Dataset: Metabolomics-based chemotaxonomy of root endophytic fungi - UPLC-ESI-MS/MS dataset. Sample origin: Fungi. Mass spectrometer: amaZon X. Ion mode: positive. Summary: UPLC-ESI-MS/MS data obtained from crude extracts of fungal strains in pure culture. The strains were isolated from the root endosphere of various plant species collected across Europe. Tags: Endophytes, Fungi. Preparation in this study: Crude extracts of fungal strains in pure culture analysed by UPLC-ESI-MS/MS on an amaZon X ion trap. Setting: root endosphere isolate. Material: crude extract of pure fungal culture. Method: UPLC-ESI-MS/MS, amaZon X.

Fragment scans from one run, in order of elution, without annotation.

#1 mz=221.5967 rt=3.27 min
m/z 107.022 58 | 135.109 31 | 147.178 40 | 163.156 40 | 165.014 71 | 177.075 100 | 189.115 60 | 193.127 51 | 201.976 38 | 202.774 47 | 203.054 76 | 205.009 82 | 213.085 33 | 213.928 35.

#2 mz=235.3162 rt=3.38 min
m/z 147.102 8 | 157.112 6 | 159.107 15 | 161.117 4 | 175.090 13 | 176.070 6 | 179.147 4 | 185.087 8 | 187.077 5 | 189.091 17 | 191.136 11 | 193.041 18 | 203.037 10 | 216.989 100.

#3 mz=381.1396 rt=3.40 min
m/z 189.043 16 | 242.106 9 | 243.009 6 | 253.085 5 | 260.060 11 | 278.049 18 | 320.110 100 | 321.104 18 | 334.113 10 | 338.014 8 | 361.163 15 | 362.038 10 | 363.094 70 | 364.104 13.

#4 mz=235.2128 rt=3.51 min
m/z 147.105 37 | 157.108 37 | 159.125 100 | 161.064 36 | 175.083 59 | 176.123 34 | 185.112 44 | 189.124 90 | 191.126 98 | 193.081 27 | 203.069 57 | 207.088 31 | 215.092 25 | 217.033 67.

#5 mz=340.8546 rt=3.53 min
m/z 187.082 7 | 189.074 11 | 207.019 7 | 227.140 6 | 245.100 11 | 249.052 23 | 263.064 72 | 281.068 15 | 305.099 33 | 307.172 5 | 321.041 100 | 322.170 17 | 323.089 41 | 325.046 38.

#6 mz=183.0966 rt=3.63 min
m/z 111.030 35 | 122.929 100 | 123.110 31 | 124.116 20 | 125.068 29 | 137.130 29 | 141.084 20 | 165.172 23.

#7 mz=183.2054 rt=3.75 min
m/z 105.050 5 | 107.115 6 | 119.052 13 | 123.052 100 | 124.990 18 | 127.131 35 | 128.865 7 | 137.143 19 | 139.009 15 | 139.880 11 | 142.023 6 | 147.066 24 | 163.131 15 | 165.042 15.

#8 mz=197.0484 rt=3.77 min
m/z 114.021 3 | 119.029 3 | 132.990 5 | 137.066 100 | 151.090 10 | 153.022 11 | 160.948 13 | 174.928 3 | 177.046 20 | 178.053 3 | 179.026 14 | 179.137 5 | 194.959 13.

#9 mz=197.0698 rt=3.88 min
m/z 133.034 25 | 135.055 13 | 137.102 68 | 152.057 31 | 153.065 26 | 153.965 23 | 167.105 31 | 172.192 17 | 177.073 100.

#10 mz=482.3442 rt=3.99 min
m/z 233.105 6 | 260.089 5 | 320.119 16 | 321.118 7 | 394.158 100 | 395.142 22 | 398.103 4 | 404.030 5 | 440.217 5 | 446.076 7 | 452.151 38 | 453.156 12 | 464.084 24 | 465.103 9.

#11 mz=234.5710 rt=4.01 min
m/z 119.125 22 | 121.110 57 | 129.077 30 | 131.071 39 | 145.103 33 | 147.093 23 | 171.082 42 | 175.029 28 | 189.092 76 | 191.107 55 | 205.148 32 | 215.058 100 | 216.988 29 | 231.898 36.

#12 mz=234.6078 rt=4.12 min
m/z 105.137 18 | 121.084 53 | 133.103 15 | 171.122 18 | 173.085 57 | 188.115 15 | 189.111 51 | 189.865 16 | 191.151 28 | 199.094 16 | 205.112 31 | 207.228 18 | 215.088 100 | 216.026 36.

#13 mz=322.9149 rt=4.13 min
m/z 159.054 9 | 189.128 12 | 207.083 19 | 217.121 20 | 227.089 9 | 234.141 33 | 235.111 19 | 245.099 29 | 249.057 76 | 261.077 27 | 263.070 75 | 281.104 100 | 282.101 16 | 305.108 32.

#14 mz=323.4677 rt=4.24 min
m/z 189.079 12 | 205.067 11 | 207.130 17 | 217.097 28 | 227.065 16 | 234.127 26 | 245.083 45 | 249.017 60 | 262.034 10 | 263.069 76 | 281.082 37 | 287.090 13 | 305.103 100 | 306.114 13.

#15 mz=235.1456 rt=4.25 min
m/z 105.050 25 | 121.088 93 | 131.067 32 | 147.098 35 | 151.018 30 | 157.054 24 | 159.122 45 | 161.109 30 | 171.074 45 | 175.106 51 | 185.080 32 | 189.071 89 | 191.093 39 | 217.058 100.

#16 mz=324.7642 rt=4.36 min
m/z 145.102 33 | 161.037 11 | 173.069 46 | 189.089 13 | 191.073 16 | 201.064 15 | 245.042 17 | 247.078 23 | 263.101 42 | 264.066 11 | 279.047 12 | 305.047 100 | 306.068 14 | 307.116 42.

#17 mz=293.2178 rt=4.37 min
m/z 178.115 9 | 193.105 8 | 195.007 100 | 233.082 20 | 246.105 7 | 247.160 10 | 249.026 8 | 261.094 17 | 264.042 10 | 273.036 12 | 274.056 38 | 275.047 44 | 276.133 12 | 283.022 14.

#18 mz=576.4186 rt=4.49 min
m/z 183.138 29 | 211.112 39 | 223.130 12 | 251.119 57 | 252.126 9 | 326.171 88 | 327.162 9 | 392.179 6 | 402.152 11 | 439.262 10 | 461.265 100 | 462.209 25 | 556.082 5 | 557.086 6.

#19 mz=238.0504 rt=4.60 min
m/z 119.085 9 | 122.086 10 | 123.101 13 | 134.120 9 | 160.093 21 | 176.096 15 | 190.131 23 | 191.054 10 | 192.000 10 | 204.014 13 | 208.048 10 | 218.104 43 | 219.139 47 | 220.072 100.

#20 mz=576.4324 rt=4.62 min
m/z 183.124 24 | 211.079 34 | 251.107 46 | 291.058 13 | 292.080 11 | 307.033 14 | 326.186 61 | 327.173 14 | 461.199 100 | 517.053 10 | 557.088 29 | 558.105 52 | 559.031 23 | 559.951 9.

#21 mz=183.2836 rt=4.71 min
m/z 111.041 41 | 113.002 27 | 119.067 43 | 123.023 39 | 129.081 15 | 135.067 100 | 138.927 61 | 147.089 20 | 149.116 19 | 155.084 19 | 163.053 17 | 165.085 98.

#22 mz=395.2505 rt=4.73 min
m/z 260.100 12 | 278.084 23 | 302.093 23 | 303.113 8 | 320.091 100 | 321.106 26 | 334.139 9 | 338.978 33 | 363.093 52 | 364.121 9 | 366.971 35 | 376.125 12 | 377.140 11 | 378.102 8.

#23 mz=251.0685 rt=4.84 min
m/z 121.121 3 | 142.970 2 | 145.099 8 | 163.105 77 | 173.110 30 | 189.053 3 | 191.065 42 | 207.038 23 | 208.092 3 | 209.085 100 | 233.071 7.

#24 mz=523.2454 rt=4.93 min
m/z 273.057 100 | 274.058 11 | 422.977 4 | 456.919 7 | 475.077 6 | 476.066 3 | 478.120 4 | 487.011 6 | 491.184 4 | 493.094 4 | 504.219 14 | 505.036 26 | 506.061 21 | 507.001 7.

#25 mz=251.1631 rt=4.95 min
m/z 123.081 22 | 153.065 6 | 163.128 18 | 173.052 14 | 187.101 37 | 189.077 12 | 191.086 32 | 203.096 7 | 205.075 24 | 207.060 14 | 209.080 27 | 215.107 38 | 231.072 16 | 233.100 100.

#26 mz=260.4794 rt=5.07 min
m/z 186.016 10 | 189.106 3 | 213.132 6 | 214.098 21 | 215.083 5 | 216.070 32 | 218.992 4 | 231.116 5 | 232.013 5 | 239.084 2 | 241.094 7 | 242.057 100 | 242.964 5 | 243.125 5.

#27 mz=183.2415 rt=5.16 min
m/z 109.031 100 | 122.987 52 | 163.083 24.

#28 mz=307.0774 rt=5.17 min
m/z 135.115 31 | 159.156 18 | 173.157 25 | 177.070 17 | 187.126 16 | 189.091 14 | 201.076 26 | 219.108 39 | 229.098 40 | 247.083 100 | 265.142 96 | 279.107 17 | 287.083 54 | 289.070 16.

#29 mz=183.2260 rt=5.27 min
m/z 121.146 61 | 135.168 50 | 136.835 38 | 141.084 59 | 153.084 57 | 163.164 28 | 168.142 68 | 178.084 100.

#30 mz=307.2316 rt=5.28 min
m/z 135.106 25 | 159.056 21 | 187.094 22 | 189.097 30 | 201.164 30 | 219.055 24 | 229.109 47 | 245.109 32 | 247.110 100 | 263.100 32 | 265.082 89 | 287.096 18 | 289.070 30 | 290.063 47.

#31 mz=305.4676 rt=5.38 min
m/z 147.081 28 | 159.081 38 | 161.099 28 | 175.102 82 | 177.116 58 | 185.085 25 | 199.071 42 | 203.079 64 | 205.046 40 | 217.121 35 | 223.055 40 | 245.099 64 | 263.094 100 | 265.052 45.

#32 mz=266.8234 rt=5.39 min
m/z 135.100 29 | 137.118 19 | 149.096 20 | 151.122 15 | 163.118 19 | 173.134 30 | 177.127 28 | 191.102 79 | 201.078 56 | 219.092 100 | 220.070 19 | 229.040 19 | 237.081 22 | 247.135 41.

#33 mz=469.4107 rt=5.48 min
m/z 199.105 17 | 217.108 15 | 235.113 18 | 307.065 15 | 335.173 30 | 353.113 20 | 369.208 43 | 387.155 20 | 406.172 17 | 415.212 41 | 433.213 84 | 434.121 31 | 451.242 100 | 452.220 50.

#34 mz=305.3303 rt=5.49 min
m/z 147.128 24 | 159.062 23 | 161.054 17 | 175.095 76 | 177.128 32 | 199.115 44 | 203.048 61 | 205.067 35 | 217.125 36 | 223.076 22 | 244.078 83 | 245.080 61 | 263.082 100 | 265.048 47.

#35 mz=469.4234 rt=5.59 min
m/z 335.123 11 | 353.149 16 | 369.175 18 | 387.183 13 | 405.172 19 | 415.219 14 | 423.163 22 | 433.190 42 | 434.186 11 | 435.170 10 | 450.105 16 | 451.150 100 | 452.204 28 | 453.123 24.

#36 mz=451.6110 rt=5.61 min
m/z 313.201 16 | 314.066 12 | 333.105 21 | 335.113 18 | 353.160 17 | 389.091 100 | 390.096 39 | 405.179 39 | 406.068 11 | 415.242 20 | 432.080 16 | 433.191 88 | 434.140 54 | 435.060 23.

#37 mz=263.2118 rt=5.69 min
m/z 159.080 7 | 161.059 7 | 171.119 8 | 173.129 9 | 175.062 88 | 181.074 13 | 185.087 5 | 189.081 18 | 199.065 100 | 203.118 7 | 205.018 8 | 217.078 9 | 227.076 38 | 245.019 14.

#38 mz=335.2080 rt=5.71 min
m/z 145.128 2 | 159.073 3 | 173.107 5 | 183.033 2 | 187.115 3 | 197.069 3 | 201.066 4 | 205.062 5 | 215.046 9 | 233.058 12 | 251.101 2 | 293.097 100 | 294.137 16 | 302.943 3.

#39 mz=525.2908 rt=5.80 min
m/z 374.993 100 | 376.006 28 | 376.989 4 | 489.025 5 | 506.985 13 | 508.022 4.

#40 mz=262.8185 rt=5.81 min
m/z 160.083 3 | 162.078 5 | 174.083 44 | 175.064 8 | 188.074 7 | 199.082 3 | 203.078 2 | 215.128 7 | 216.085 6 | 226.096 4 | 227.112 2 | 243.059 100 | 244.069 34 | 245.085 7.

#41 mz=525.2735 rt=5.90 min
m/z 273.026 6 | 275.113 11 | 375.004 100 | 376.026 18 | 397.181 4 | 435.005 33 | 436.008 8 | 438.124 34 | 439.147 11 | 488.994 6 | 506.038 6 | 507.042 24 | 508.045 9 | 509.098 9.

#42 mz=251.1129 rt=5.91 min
m/z 123.129 11 | 135.130 9 | 145.127 14 | 147.178 9 | 149.133 11 | 163.107 25 | 173.113 37 | 177.131 20 | 187.148 48 | 191.117 22 | 205.133 100 | 215.131 52 | 231.080 14 | 233.129 74.

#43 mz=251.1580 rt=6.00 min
m/z 147.143 6 | 149.119 7 | 163.094 8 | 165.089 11 | 173.149 26 | 177.152 13 | 187.116 24 | 189.174 8 | 191.090 13 | 205.139 100 | 207.053 6 | 215.078 27 | 231.132 10 | 233.114 42.

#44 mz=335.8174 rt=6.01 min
m/z 173.103 6 | 175.089 3 | 187.115 5 | 191.107 3 | 205.077 5 | 215.101 8 | 233.135 12 | 247.109 3 | 261.132 3 | 275.128 5 | 293.104 100 | 294.078 18 | 295.096 19 | 303.134 3.

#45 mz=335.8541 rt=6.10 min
m/z 173.133 3 | 197.048 5 | 201.039 4 | 205.095 4 | 215.043 8 | 233.100 15 | 243.126 4 | 247.158 4 | 261.040 4 | 275.095 9 | 293.092 100 | 294.100 14 | 317.105 5 | 320.087 3.

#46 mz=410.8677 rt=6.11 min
m/z 232.057 3 | 339.003 43 | 340.036 11 | 348.993 47 | 350.021 12 | 354.992 7 | 365.011 12 | 366.062 4 | 366.992 70 | 367.997 15 | 382.981 69 | 384.009 14 | 392.972 100 | 393.979 23.

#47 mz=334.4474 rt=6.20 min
m/z 174.113 22 | 188.080 35 | 206.108 21 | 214.097 14 | 216.074 15 | 218.082 10 | 242.058 18 | 246.106 100 | 247.120 10 | 260.059 25 | 274.118 19 | 276.097 32 | 292.102 22 | 293.120 13.

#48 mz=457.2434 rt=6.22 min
m/z 281.072 5 | 325.134 4 | 333.141 7 | 351.085 9 | 361.062 11 | 379.103 94 | 380.112 25 | 393.137 10 | 397.092 23 | 398.084 4 | 421.060 7 | 437.986 5 | 439.085 100 | 440.080 25.

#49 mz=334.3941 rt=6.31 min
m/z 162.105 17 | 174.098 25 | 176.150 16 | 187.084 16 | 188.076 36 | 214.175 18 | 216.046 16 | 246.083 100 | 247.054 22 | 260.124 17 | 274.149 21 | 276.103 38 | 293.072 49 | 315.074 20.

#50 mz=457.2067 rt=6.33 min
m/z 281.034 35 | 375.079 15 | 379.098 77 | 380.094 14 | 384.998 22 | 391.099 21 | 393.102 40 | 397.076 23 | 411.104 44 | 421.086 14 | 437.089 56 | 438.081 21 | 439.105 100 | 440.134 28.

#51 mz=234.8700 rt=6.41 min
m/z 119.131 26 | 133.128 32 | 159.103 20 | 163.100 23 | 173.088 45 | 175.077 64 | 177.119 46 | 187.111 30 | 189.109 27 | 191.119 41 | 199.133 26 | 205.092 21 | 215.099 52 | 217.126 100.

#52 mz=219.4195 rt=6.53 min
m/z 111.053 5 | 123.053 6 | 133.084 12 | 135.022 6 | 143.990 8 | 155.147 9 | 157.184 11 | 159.126 100 | 173.136 19 | 175.147 9 | 177.055 11 | 183.119 54 | 191.082 43 | 201.119 100.

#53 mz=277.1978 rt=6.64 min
m/z 181.103 25 | 188.207 25 | 189.128 24 | 199.114 19 | 215.217 44 | 216.147 36 | 217.109 52 | 233.149 97 | 234.100 100 | 235.123 40 | 243.079 80 | 257.130 18 | 258.049 30 | 259.097 45.

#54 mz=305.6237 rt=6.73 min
m/z 147.058 19 | 159.126 22 | 175.097 62 | 177.054 32 | 187.080 27 | 199.092 60 | 203.094 53 | 205.089 39 | 217.117 39 | 218.063 17 | 245.037 91 | 263.081 63 | 265.038 17 | 287.115 100.

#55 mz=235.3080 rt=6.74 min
m/z 107.114 4 | 123.100 7 | 133.096 4 | 145.096 5 | 147.096 6 | 149.090 5 | 157.122 8 | 171.129 9 | 173.100 7 | 175.109 11 | 189.120 35 | 199.104 11 | 215.078 5 | 217.104 100.

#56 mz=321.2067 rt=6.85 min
m/z 159.104 14 | 161.120 15 | 173.112 26 | 187.110 24 | 189.136 13 | 191.061 23 | 201.050 15 | 215.076 22 | 219.044 28 | 233.074 21 | 261.092 26 | 279.095 100 | 280.088 15 | 293.104 19.

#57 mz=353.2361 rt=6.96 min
m/z 167.190 8 | 269.137 9 | 280.258 17 | 280.745 20 | 281.006 8 | 282.011 13 | 290.256 8 | 310.812 100 | 311.211 95 | 311.747 29 | 312.248 8 | 321.094 24 | 325.161 8 | 335.090 95.

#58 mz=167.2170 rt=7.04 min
m/z 123.021 29 | 143.934 100.

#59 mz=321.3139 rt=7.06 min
m/z 159.082 12 | 161.101 17 | 173.084 27 | 187.117 18 | 191.052 17 | 201.066 12 | 215.071 18 | 219.061 21 | 233.071 15 | 243.081 13 | 261.036 25 | 279.089 100 | 280.088 12 | 293.100 18.

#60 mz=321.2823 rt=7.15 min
m/z 159.112 15 | 173.118 19 | 189.088 16 | 215.122 16 | 219.071 24 | 247.103 20 | 261.036 22 | 273.060 23 | 276.064 16 | 279.075 71 | 289.084 57 | 293.088 16 | 303.094 14 | 304.063 100.

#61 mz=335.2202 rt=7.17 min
m/z 169.096 3 | 173.077 4 | 191.082 3 | 197.069 4 | 201.099 3 | 205.102 6 | 215.108 9 | 233.119 13 | 234.170 3 | 243.111 3 | 251.095 3 | 275.103 3 | 293.094 100 | 294.102 16.

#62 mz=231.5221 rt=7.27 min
m/z 121.134 20 | 123.115 21 | 135.093 100 | 147.043 21 | 157.084 16 | 161.119 21 | 163.042 28 | 171.069 14 | 175.101 23 | 185.123 31 | 189.066 35 | 195.064 14 | 203.147 44 | 213.090 67.

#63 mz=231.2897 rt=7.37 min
m/z 121.073 16 | 135.088 100 | 145.092 17 | 147.101 26 | 161.080 48 | 163.064 46 | 171.081 15 | 175.090 24 | 185.131 47 | 187.109 9 | 189.090 41 | 198.168 13 | 203.101 56 | 213.067 85.

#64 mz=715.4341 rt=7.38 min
m/z 323.105 38 | 405.025 10 | 637.045 26 | 638.066 13 | 655.060 9 | 679.081 43 | 680.166 16 | 681.085 14 | 683.012 10 | 695.204 33 | 696.134 35 | 697.082 100 | 698.139 47 | 699.082 12.

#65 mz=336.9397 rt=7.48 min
m/z 111.105 24 | 159.092 11 | 173.071 14 | 187.180 14 | 201.095 9 | 215.108 86 | 216.192 12 | 233.101 20 | 249.091 77 | 273.074 17 | 291.083 68 | 293.072 100 | 294.063 8 | 309.014 12.

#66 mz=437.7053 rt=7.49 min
m/z 173.084 85 | 281.076 15 | 297.047 12 | 299.058 36 | 309.130 11 | 375.089 18 | 377.077 35 | 379.052 36 | 391.082 22 | 393.112 28 | 403.076 17 | 419.060 100 | 420.078 30 | 421.081 55.

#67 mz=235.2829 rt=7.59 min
m/z 119.131 16 | 123.090 12 | 133.104 12 | 137.111 14 | 147.094 14 | 159.089 7 | 161.082 26 | 163.106 13 | 165.071 7 | 175.104 65 | 189.122 45 | 199.130 15 | 207.158 23 | 217.127 100.

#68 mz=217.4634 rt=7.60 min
m/z 104.967 7 | 121.115 13 | 123.146 29 | 146.995 12 | 159.046 62 | 161.084 88 | 162.023 22 | 171.085 11 | 173.137 53 | 175.167 100 | 181.085 23 | 187.129 21 | 189.112 72 | 199.040 88.

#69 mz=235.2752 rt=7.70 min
m/z 119.112 10 | 123.141 15 | 133.136 12 | 135.112 10 | 137.127 15 | 147.114 30 | 161.137 29 | 163.072 12 | 173.084 16 | 175.148 69 | 189.169 73 | 199.132 17 | 207.180 23 | 217.149 100.

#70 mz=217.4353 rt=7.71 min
m/z 120.086 13 | 132.970 15 | 146.990 12 | 157.067 16 | 159.019 13 | 161.054 73 | 171.098 38 | 173.070 16 | 175.083 100 | 189.166 81 | 196.948 11 | 199.129 55 | 203.990 24 | 212.990 11.

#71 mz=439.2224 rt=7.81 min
m/z 219.023 7 | 281.092 7 | 299.048 100 | 300.106 16 | 316.996 6 | 323.056 15 | 339.103 8 | 357.050 13 | 379.064 14 | 397.040 7 | 403.058 19 | 419.121 7 | 421.103 77 | 422.116 19.

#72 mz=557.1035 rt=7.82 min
m/z 245.010 100 | 265.108 4 | 275.038 4 | 287.070 4 | 321.038 5 | 338.041 15 | 339.009 18 | 495.143 9 | 509.953 3 | 525.016 5 | 537.161 13 | 538.201 14 | 539.149 23 | 540.138 6.

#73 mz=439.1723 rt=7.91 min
m/z 173.112 58 | 299.029 59 | 300.074 13 | 317.028 23 | 325.010 12 | 343.041 11 | 357.078 11 | 377.150 12 | 379.095 20 | 393.100 18 | 403.114 28 | 419.094 19 | 421.092 100 | 422.094 22.

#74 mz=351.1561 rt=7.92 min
m/z 121.105 20 | 127.069 8 | 181.139 7 | 199.099 7 | 207.096 7 | 239.141 39 | 253.177 10 | 269.126 7 | 283.996 24 | 289.143 6 | 315.226 13 | 331.016 8 | 333.214 100 | 334.228 19.

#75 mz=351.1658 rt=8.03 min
m/z 239.118 27 | 257.082 11 | 269.274 12 | 276.056 25 | 284.018 10 | 305.311 10 | 308.159 10 | 313.184 14 | 315.199 14 | 319.004 11 | 323.058 15 | 331.229 100 | 332.199 21 | 333.193 88.

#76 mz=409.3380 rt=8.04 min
m/z 190.077 3 | 283.180 5 | 331.072 4 | 347.286 4 | 363.116 100 | 364.109 21 | 365.244 6 | 391.076 19 | 392.095 4.

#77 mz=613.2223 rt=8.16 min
m/z 359.031 25 | 360.132 7 | 361.089 52 | 362.110 6 | 377.080 16 | 378.167 9 | 379.099 100 | 380.101 18 | 552.160 5 | 553.153 8 | 593.899 7 | 594.216 8 | 595.198 16 | 596.032 8.

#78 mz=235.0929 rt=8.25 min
m/z 119.161 14 | 153.064 32 | 157.131 19 | 159.106 14 | 161.137 20 | 165.133 16 | 173.081 25 | 175.113 56 | 179.037 15 | 189.124 60 | 203.081 13 | 207.120 21 | 215.186 21 | 217.101 100.

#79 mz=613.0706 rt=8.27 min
m/z 259.070 16 | 261.111 10 | 277.136 7 | 359.082 100 | 360.075 17 | 363.118 25 | 373.067 25 | 375.068 10 | 377.098 36 | 379.077 9 | 549.186 9 | 570.186 9 | 593.037 7 | 595.085 10.

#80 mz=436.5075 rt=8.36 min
m/z 173.089 15 | 191.058 11 | 208.122 18 | 358.137 7 | 375.166 6 | 376.182 9 | 390.171 7 | 391.141 9 | 392.172 5 | 393.109 5 | 409.067 5 | 418.176 100 | 419.095 50 | 420.181 5.

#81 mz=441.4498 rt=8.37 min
m/z 234.128 14 | 299.055 43 | 300.057 63 | 301.081 16 | 340.085 11 | 358.023 11 | 376.095 10 | 394.062 10 | 396.155 10 | 404.157 18 | 405.138 28 | 422.123 86 | 423.152 100 | 424.131 20.

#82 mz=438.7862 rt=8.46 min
m/z 173.093 33 | 191.101 27 | 299.057 100 | 300.098 20 | 323.043 13 | 356.983 10 | 375.068 11 | 379.093 14 | 393.131 13 | 395.076 8 | 403.049 24 | 419.057 51 | 421.076 80 | 422.080 22.

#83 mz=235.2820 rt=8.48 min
m/z 111.043 23 | 119.148 24 | 135.163 23 | 138.994 20 | 153.055 65 | 157.055 23 | 165.031 17 | 167.035 17 | 171.098 17 | 175.095 44 | 179.079 21 | 189.103 47 | 207.108 16 | 217.092 100.

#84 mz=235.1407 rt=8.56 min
m/z 119.143 22 | 135.172 18 | 139.029 27 | 147.114 19 | 153.070 35 | 159.129 21 | 165.046 19 | 173.076 22 | 175.105 50 | 189.115 54 | 191.126 14 | 207.117 18 | 215.090 43 | 217.106 100.

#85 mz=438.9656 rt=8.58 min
m/z 173.079 18 | 175.104 14 | 191.116 12 | 299.053 46 | 303.087 100 | 304.061 17 | 356.958 9 | 375.102 14 | 393.118 45 | 394.119 11 | 395.141 15 | 419.075 31 | 420.084 18 | 421.069 43.

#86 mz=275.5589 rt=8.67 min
m/z 121.090 3 | 131.091 5 | 145.079 16 | 147.104 8 | 159.046 59 | 171.129 4 | 173.111 44 | 187.052 7 | 215.103 85 | 216.120 5 | 233.094 100 | 234.135 22 | 257.035 6 | 259.181 3.

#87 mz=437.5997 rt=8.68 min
m/z 281.062 6 | 299.057 100 | 303.078 6 | 321.108 7 | 323.041 14 | 339.096 8 | 357.024 8 | 361.084 6 | 375.080 11 | 379.084 8 | 385.074 9 | 393.070 6 | 403.089 16 | 421.100 68.

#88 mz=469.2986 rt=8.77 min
m/z 235.106 29 | 335.096 11 | 353.170 18 | 369.223 66 | 370.181 19 | 387.202 29 | 388.172 11 | 405.262 30 | 415.225 37 | 416.225 13 | 433.210 89 | 434.217 19 | 451.181 100 | 452.173 22.

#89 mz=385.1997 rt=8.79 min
m/z 235.188 18 | 259.071 16 | 325.247 15 | 337.254 28 | 338.152 24 | 339.179 39 | 341.087 14 | 342.094 20 | 342.361 14 | 349.288 17 | 351.187 17 | 365.151 53 | 366.009 29 | 367.228 100.

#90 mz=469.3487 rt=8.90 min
m/z 235.149 46 | 341.185 10 | 347.068 6 | 351.211 7 | 357.229 6 | 369.219 100 | 370.257 19 | 405.161 7 | 415.193 6 | 423.175 6 | 433.184 11 | 437.090 6 | 451.186 34 | 452.220 9.

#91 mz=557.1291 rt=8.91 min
m/z 217.096 11 | 235.083 7 | 245.096 9 | 263.118 7 | 305.120 20 | 321.069 8 | 323.116 16 | 497.164 19 | 515.216 8 | 521.281 6 | 538.252 9 | 539.125 100 | 540.180 27 | 541.198 12.
